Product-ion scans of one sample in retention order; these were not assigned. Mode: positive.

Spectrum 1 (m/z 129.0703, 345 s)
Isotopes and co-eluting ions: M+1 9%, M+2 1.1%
VS [over 50%]: 83.0630
S [20 to 50%]: 56.0503
M [5 to 20%]: 66.0361

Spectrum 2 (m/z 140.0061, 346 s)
VS [over 50%]: 98.9790	83.0642
S [20 to 50%]: 71.9544	56.9652	56.0514	54.9864
M [5 to 20%]: 86.0376	82.0504	81.0478	66.0361	54.0349	42.0360
W [up to 5%]: 134.8796	128.9896	123.0704	122.0529	115.1238	96.9967	95.0343	84.9591	68.0359	67.0300	53.0488	49.0098	46.0578	45.0240	43.0203	40.9713

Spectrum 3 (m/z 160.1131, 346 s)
VS [over 50%]: 100.0782
S [20 to 50%]: 59.0502	55.0542
M [5 to 20%]: 125.0772	114.0422	101.0634	86.0076	85.0122	83.0514	82.0695	72.0832	62.9830	60.0566	56.0535	54.0391	43.0323

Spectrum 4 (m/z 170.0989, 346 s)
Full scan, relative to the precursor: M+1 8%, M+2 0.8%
VS [over 50%]: 124.0921
S [20 to 50%]: 96.0701	83.0642
M [5 to 20%]: 109.0787	97.0783	81.0465	68.0510	56.0503
W [up to 5%]: 95.0617

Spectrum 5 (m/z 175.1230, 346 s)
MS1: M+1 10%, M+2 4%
VS [over 50%]: 70.0667
M [5 to 20%]: 124.0906	83.0630
W [up to 5%]: 60.0555

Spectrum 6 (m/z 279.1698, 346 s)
VS [over 50%]: 149.0274
M [5 to 20%]: 201.0539	104.0564	84.0470	57.0724
W [up to 5%]: 122.0777	121.0380	70.0644

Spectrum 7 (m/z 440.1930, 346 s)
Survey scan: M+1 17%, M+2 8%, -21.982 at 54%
VS [over 50%]: 440.1880
S [20 to 50%]: 396.1692
M [5 to 20%]: 422.1890	410.1765	383.1724	378.1437	366.1609	352.0572	339.1538	321.0621	252.1027	237.1444	209.1384	175.1264	158.0981	128.9576	110.0747	70.0644
W [up to 5%]: 291.1136	277.0235	268.0911	255.0254	198.0779	191.1496	147.0763	132.0481	116.0712	115.0319

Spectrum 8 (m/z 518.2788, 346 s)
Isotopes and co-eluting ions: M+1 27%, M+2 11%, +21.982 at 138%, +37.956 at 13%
VS [over 50%]: 440.1938	331.1473	244.1029	147.0831
S [20 to 50%]: 518.2736	484.2277	483.2324	466.2173	396.1664	373.1862	372.1851	354.1858	348.1706	339.1383	329.9617	313.1341	261.1324	258.1613	211.0900	202.0775	192.9160	184.0795	176.0463	171.1120	145.9196	143.1185	69.0563	46.0235

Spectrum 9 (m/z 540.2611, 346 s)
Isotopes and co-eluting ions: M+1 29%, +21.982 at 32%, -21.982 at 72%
VS [over 50%]: 540.2612
S [20 to 50%]: 412.1912
M [5 to 20%]: 394.1828	371.9303	297.1537	143.1252
W [up to 5%]: 366.1904	348.1653	345.0309	344.1960	340.8823	320.6744	283.0464	274.9316	268.0842	252.7949	243.0654	216.2275	189.0704	168.9514	157.0274	155.0559	142.8429	140.1415	128.9529	119.0072	113.0822	69.0365

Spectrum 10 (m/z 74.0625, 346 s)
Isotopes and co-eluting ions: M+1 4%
VS [over 50%]: 57.0351	42.0378
S [20 to 50%]: 74.0653	65.5652	61.7433	61.6108	61.1330	60.3335	60.0347	59.8998	59.7922	59.4872	58.9821	58.8817	58.0393	56.0534	55.0468	53.0159	52.9137	49.9051	49.4346	46.6222	46.0663	44.9787	44.0495	43.0193	41.0063	40.0037

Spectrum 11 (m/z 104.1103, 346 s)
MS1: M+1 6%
VS [over 50%]: 60.0827	58.0682	45.0343	44.0495
S [20 to 50%]: 104.1093
M [5 to 20%]: 59.0760	43.0433	42.0341
W [up to 5%]: 71.0156	70.0137	69.0609	62.0717	61.9322	61.0572	59.9009	58.9443	57.8981	57.0436	56.0807	55.0593	53.0180	51.9510	49.9587	43.9218	42.9070	41.9121	40.9128	40.0535

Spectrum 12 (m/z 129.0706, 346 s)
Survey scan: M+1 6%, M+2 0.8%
VS [over 50%]: 83.0628
S [20 to 50%]: 56.0502
M [5 to 20%]: 66.0349

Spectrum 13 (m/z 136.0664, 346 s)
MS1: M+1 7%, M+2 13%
VS [over 50%]: 119.0407	83.0603
S [20 to 50%]: 136.0636	92.0251
M [5 to 20%]: 109.0594	94.0421	91.0556	82.0388	67.0310	65.0133	56.0513	55.0291

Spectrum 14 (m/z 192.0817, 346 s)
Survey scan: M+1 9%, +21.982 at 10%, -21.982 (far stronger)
VS [over 50%]: 146.0331	119.0392	100.0781	97.0768	58.9950	42.0341
S [20 to 50%]: 174.0361	149.1198	147.1084	144.0394	140.1812	133.0478	129.0771	123.0904	118.0691	111.0350	105.0204	102.1015	86.9904	82.0680	78.9860	69.0375	60.0827	56.0544	54.9092	54.0287	51.0202	46.9615

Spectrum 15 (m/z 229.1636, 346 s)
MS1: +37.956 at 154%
VS [over 50%]: 142.0912	70.0666
S [20 to 50%]: 229.1615
M [5 to 20%]: 132.0689	124.0778	114.0570	60.0816	59.0706	58.0693
W [up to 5%]: 126.0944	116.0740	98.0652	86.0622	71.1056	68.0509	44.0477

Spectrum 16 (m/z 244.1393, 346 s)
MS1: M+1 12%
VS [over 50%]: 70.0666
M [5 to 20%]: 130.0529
W [up to 5%]: 147.0795	84.0443

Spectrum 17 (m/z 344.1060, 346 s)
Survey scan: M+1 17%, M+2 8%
VS [over 50%]: 344.1042
S [20 to 50%]: 326.0948	269.0718
M [5 to 20%]: 280.0863	241.0774	225.0739	217.9790	197.0445	151.0378	116.0725	98.9887	86.1014	70.0654
W [up to 5%]: 327.0853	298.0987	231.1016	201.1333	199.0618	183.1631	174.9922	164.0370	153.0740	147.0812	130.0513	126.0376	110.0700	84.0443	62.9539

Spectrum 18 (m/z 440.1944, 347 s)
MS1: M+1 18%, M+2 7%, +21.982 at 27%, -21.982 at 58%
VS [over 50%]: 440.1990
S [20 to 50%]: 396.1573
M [5 to 20%]: 366.1522	365.1256	339.1351	203.0633
W [up to 5%]: 383.1635	331.1161	308.0216	277.0184	252.1090	232.9876	224.0777	214.0463	209.1421	204.9461	188.1070	185.0529	180.0647	173.8322	169.0626	164.0370	147.0488	140.1495	130.0465	128.9590	72.0891	48.0522

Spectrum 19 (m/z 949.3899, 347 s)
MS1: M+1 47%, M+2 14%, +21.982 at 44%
VS [over 50%]: 949.3834
W [up to 5%]: 946.4540	440.1872

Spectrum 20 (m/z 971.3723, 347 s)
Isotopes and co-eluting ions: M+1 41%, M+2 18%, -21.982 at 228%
VS [over 50%]: 971.3726
S [20 to 50%]: 949.3920

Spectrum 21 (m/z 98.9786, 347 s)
VS [over 50%]: 54.9895	42.0369
S [20 to 50%]: 82.0311	71.9543	56.9683	43.0313
M [5 to 20%]: 86.9131	85.9124	84.0623	80.9755	80.0512	79.0297	74.9800	74.0145	73.0648	68.0648	67.0425	66.0383	64.9046	60.9551	58.9281	58.0586	54.0390	52.9321	48.9743	46.9461	44.9599	40.9622

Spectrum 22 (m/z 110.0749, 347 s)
VS [over 50%]: 93.0472	86.0805	83.0654	82.0579	81.0476	56.0502
S [20 to 50%]: 85.8811	84.0984	82.9489	71.9698	70.9528	69.9149	68.9336	68.0590	66.0383	65.0473	64.9102	64.0953	61.9842	61.0550	60.0021	57.9826	53.9801	53.0139	51.9084	44.9486	41.9658	40.0588

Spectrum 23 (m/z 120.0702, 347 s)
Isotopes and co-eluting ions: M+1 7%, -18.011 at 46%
VS [over 50%]: 56.0513
M [5 to 20%]: 102.0944	74.0617	58.0671	57.0341
W [up to 5%]: 59.0728	46.0301

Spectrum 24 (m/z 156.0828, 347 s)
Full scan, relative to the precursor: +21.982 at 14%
VS [over 50%]: 110.0759	84.0456
S [20 to 50%]: 93.0485	83.0615	56.0502
M [5 to 20%]: 138.0974	96.0576	95.0629	82.0540	81.0464	70.0654	69.0352
W [up to 5%]: 87.0455	68.0520	66.0360

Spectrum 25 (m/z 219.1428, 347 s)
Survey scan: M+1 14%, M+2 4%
VS [over 50%]: 84.0816
M [5 to 20%]: 130.0898	129.1059
W [up to 5%]: 110.0730	67.0552

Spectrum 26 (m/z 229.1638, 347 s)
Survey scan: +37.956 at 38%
VS [over 50%]: 142.0895	70.0666
S [20 to 50%]: 229.1637
M [5 to 20%]: 124.0794	116.0725	114.0570	96.0851	60.0827	58.0650
W [up to 5%]: 170.0893	84.0868	59.0749

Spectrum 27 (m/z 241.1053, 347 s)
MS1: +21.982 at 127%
VS [over 50%]: 166.0664	104.1107	98.9775
S [20 to 50%]: 196.1007	86.0988	58.0671
M [5 to 20%]: 229.1679	223.9894	213.1631	184.0830	168.1082	142.0895	137.0079	128.1161	116.9919	114.0570	100.1146	84.0829	70.0701	60.0827	56.9640

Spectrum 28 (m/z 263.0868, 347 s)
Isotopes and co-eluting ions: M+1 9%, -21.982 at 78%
VS [over 50%]: 241.1669	204.0056	86.1014
S [20 to 50%]: 263.0864	142.0292	104.9902	104.1093	98.9775
M [5 to 20%]: 196.0948	184.8255	184.0563	172.2239	166.0718	157.1803	149.8312	143.1098	143.0090	126.0471	122.0775	114.0330	106.9752	100.9940	98.0847	95.0725	81.0337	71.0772	70.0642	60.0456

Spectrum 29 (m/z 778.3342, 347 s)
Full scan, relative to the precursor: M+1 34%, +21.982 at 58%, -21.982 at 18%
VS [over 50%]: 778.3312
W [up to 5%]: 775.9178	768.6340	760.3225	718.2065	625.0740	614.8633	614.0725	610.2059	602.2784	597.2569	590.1446	580.7696	578.8373	572.3367	567.4150	555.6229	550.1309	549.6365	545.7850	473.1271	319.3264	301.1248	299.8191	286.9296	284.0943	226.8590	224.0294

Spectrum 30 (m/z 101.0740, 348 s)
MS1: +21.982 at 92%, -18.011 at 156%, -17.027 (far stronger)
VS [over 50%]: 56.0503
S [20 to 50%]: 84.0456
M [5 to 20%]: 90.9230	89.8781	86.9839	86.0740	84.9473	81.9370	77.9267	75.9899	72.0020	68.9722	67.0426	65.9048	62.9283	60.9047	60.0577	59.0534	57.0649	54.9905	53.9915	48.9045	48.0347	46.0339	44.0160	42.9503	42.0360	41.0406

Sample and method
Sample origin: Homo sapiens
Instrument: ABI Sciex 6600 TripleTOF
Strain: MCF-7
Genotype: YEATS9 knockdown
Material: breast cancer cells
Sample: sample source: MCF-7 cell; chromatography: Reversed phase; ACQUITY UPLC BEH Amide (100 x 2.1mm,1.7um)
Title: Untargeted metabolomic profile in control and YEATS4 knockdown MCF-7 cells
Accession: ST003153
